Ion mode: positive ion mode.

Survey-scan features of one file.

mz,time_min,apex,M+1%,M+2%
503.790,3.21,5.2e3,-,-
610.317,3.21,5.1e3,-,-
619.340,3.22,1.3e4,-,-
549.789,3.22,7.6e3,-,-
504.496,3.22,5.0e3,-,-
613.295,3.22,1.9e4,30,-
589.292,3.22,8.7e3,-,-
518.748,3.22,5.7e3,61,-
672.438,3.23,1.5e4,34,-
492.227,3.23,7.0e3,54,-
618.968,3.23,9.3e3,-,-
576.318,3.23,8.2e3,-,-
662.255,3.23,7.2e3,79,-
576.071,3.23,5.9e3,100,-
791.425,3.23,5.1e3,-,-
431.708,3.24,3.3e4,49,-
441.840,3.24,9.9e3,70,-
794.069,3.24,7.2e3,101,-
643.784,3.24,6.0e3,-,-
620.654,3.24,5.6e3,118,-
671.843,3.24,1.2e4,88,-
532.276,3.24,7.3e3,58,-
645.341,3.25,1.0e4,25,-
590.722,3.25,8.0e3,67,-
646.098,3.25,6.3e3,-,-
500.788,3.25,5.6e3,-,-
860.457,3.25,5.5e3,-,-
597.315,3.25,5.3e3,114,-
626.839,3.25,5.2e3,-,-
580.308,3.25,2.1e4,55,-
500.293,3.25,7.6e3,-,-
415.290,3.25,5.7e3,-,-
846.760,3.25,5.4e3,120,-
622.348,3.26,2.5e4,61,-
259.203,3.26,2.1e4,-,-
633.335,3.26,1.3e4,69,-
427.883,3.26,1.3e4,60,-
641.818,3.26,7.9e3,51,-
488.755,3.26,7.3e3,-,-
690.388,3.26,8.6e3,131,-
272.933,3.26,8.2e3,-,-
900.836,3.26,5.9e3,-,-
901.033,3.26,5.5e3,-,-
147.034,3.27,5.3e3,-,-
255.942,3.27,1.0e4,-,-
531.268,3.27,1.0e4,-,-
741.043,3.27,7.5e3,81,-
550.239,3.28,9.7e3,-,-
740.699,3.28,6.1e3,51,-
199.188,3.28,5.3e3,-,-
442.244,3.28,5.2e3,-,-
553.537,3.28,5.1e3,-,-
476.033,3.28,1.1e4,-,-
475.830,3.28,9.3e3,-,-
203.063,3.28,9.1e3,-,-
594.533,3.28,7.7e3,-,-
553.780,3.28,7.6e3,48,-
594.789,3.29,1.1e4,44,-
476.230,3.29,7.2e3,-,-
566.978,3.29,5.1e3,148,-
677.325,3.30,2.4e4,68,-
270.104,3.30,6.2e3,-,-
641.810,3.30,5.8e3,-,-
437.774,3.30,1.2e4,47,-
668.323,3.30,7.6e3,116,-
464.540,3.30,7.6e3,73,-
315.079,3.30,5.6e3,-,-
512.512,3.30,5.4e3,63,-
557.307,3.31,2.0e4,86,-
528.722,3.31,1.4e4,54,-
425.626,3.31,1.3e4,37,-
774.351,3.31,1.3e4,41,-
736.385,3.31,1.0e4,38,36
796.330,3.31,8.6e3,-,-
398.665,3.31,7.7e3,-,-
586.237,3.31,6.7e3,49,-
812.295,3.31,6.6e3,-,-
602.851,3.31,2.4e4,65,-
643.260,3.31,7.7e3,-,-
520.733,3.31,5.8e3,-,-
509.744,3.31,5.7e3,-,-
352.818,3.31,5.0e3,-,-
597.567,3.32,8.4e3,-,-
712.010,3.32,7.7e3,-,-
797.774,3.32,1.7e4,-,-
285.131,3.32,1.2e4,-,-
790.385,3.32,1.1e4,-,-
996.963,3.32,9.3e3,83,-
597.318,3.32,8.2e3,68,-
996.711,3.32,6.9e3,154,-
752.399,3.32,6.6e3,-,-
794.780,3.32,5.8e3,-,-
758.055,3.32,5.1e3,-,-
605.678,3.32,5.1e3,-,-
988.227,3.33,3.6e4,-,-
987.224,3.33,3.0e4,-,-
762.708,3.33,2.6e4,120,-
714.648,3.33,2.2e4,-,-
743.396,3.33,2.0e4,116,-
797.976,3.33,1.7e4,-,-
798.170,3.33,1.5e4,-,-
185.114,3.33,1.4e4,-,-
952.637,3.33,1.1e4,-,-
952.751,3.33,9.9e3,-,-
790.586,3.33,8.8e3,-,-
744.393,3.33,8.1e3,-,-
905.919,3.33,7.1e3,-,-
752.646,3.33,6.6e3,-,-
790.784,3.33,5.5e3,-,-
992.967,3.33,5.2e3,91,-
779.618,3.33,2.9e4,-,-
769.158,3.33,2.8e4,-,-
714.813,3.33,1.7e4,-,-
705.310,3.33,1.6e4,-,-
846.170,3.33,1.6e4,-,-
952.523,3.33,1.4e4,-,-
650.985,3.33,1.3e4,-,-
846.269,3.33,1.3e4,-,-
472.277,3.33,9.6e3,43,-
705.482,3.33,9.5e3,-,-
605.964,3.33,8.9e3,133,-
582.020,3.33,8.3e3,-,-
611.978,3.33,7.4e3,107,-
665.145,3.33,7.1e3,60,-
526.752,3.33,6.9e3,-,-
581.771,3.33,5.9e3,109,-
614.839,3.33,5.7e3,-,-
620.016,3.33,5.7e3,94,-
664.980,3.33,5.6e3,101,-
689.016,3.34,2.2e4,-,-
705.144,3.34,2.0e4,-,-
637.331,3.34,1.6e4,25,-
689.684,3.34,1.6e4,-,-
656.314,3.34,8.2e3,-,-
779.978,3.34,8.0e3,-,-
526.503,3.34,6.9e3,57,-
599.823,3.34,6.8e3,103,-
857.870,3.34,6.3e3,-,-
702.005,3.34,6.0e3,73,-
857.471,3.34,1.9e4,-,-
672.349,3.34,1.7e4,71,-
857.772,3.34,8.5e3,-,-
270.104,3.34,8.1e3,-,-
603.292,3.34,7.6e3,72,-
664.552,3.34,6.2e3,-,-
725.382,3.34,5.9e3,97,-
236.999,3.34,5.8e3,-,-
952.966,3.34,5.7e3,-,-
846.070,3.35,1.9e4,-,-
240.150,3.35,1.8e4,20,-
461.222,3.35,7.6e3,51,-
952.300,3.35,5.9e3,-,-
697.823,3.35,6.9e3,70,-
940.294,3.35,6.5e3,-,-
465.555,3.36,1.4e4,76,-
940.073,3.36,1.3e4,-,-
370.503,3.36,1.1e4,66,-
509.251,3.36,9.4e3,53,-
339.837,3.36,9.2e3,-,-
555.259,3.36,6.6e3,-,-
537.786,3.36,5.1e3,-,-
940.185,3.36,1.0e4,-,-
766.855,3.36,6.2e3,-,-
594.301,3.36,5.5e3,86,-
338.203,3.37,2.9e4,-,-
639.028,3.37,2.8e4,94,-
272.936,3.37,7.7e3,-,-
594.547,3.37,5.3e3,54,-
489.009,3.37,5.3e3,80,-
746.382,3.37,1.3e4,-,-
692.815,3.37,1.2e4,-,-
474.864,3.37,1.2e4,78,-
994.172,3.37,9.7e3,181,-
755.624,3.37,9.4e3,53,-
745.878,3.37,8.5e3,-,-
755.872,3.37,8.2e3,-,-
711.790,3.37,8.2e3,-,-
572.303,3.37,5.6e3,-,-
713.746,3.37,5.5e3,-,-
746.135,3.38,1.4e4,48,-
998.690,3.38,1.2e4,-,-
535.560,3.38,9.1e3,-,-
604.700,3.38,7.7e3,-,-
535.308,3.38,6.1e3,-,-
604.898,3.38,6.0e3,-,-
557.300,3.38,6.3e3,-,-
284.637,3.38,6.2e3,-,-
742.364,3.38,5.6e3,-,-
530.316,3.39,1.7e4,28,-
660.068,3.39,1.5e4,-,-
659.823,3.39,1.4e4,52,-
528.258,3.39,1.3e4,-,-
527.857,3.39,1.1e4,-,-
659.566,3.39,9.4e3,33,-
566.813,3.39,5.7e3,-,-
830.358,3.39,1.9e4,-,-
830.463,3.39,1.8e4,-,-
755.058,3.39,1.8e4,-,-
991.443,3.39,1.5e4,-,-
528.058,3.39,1.3e4,-,-
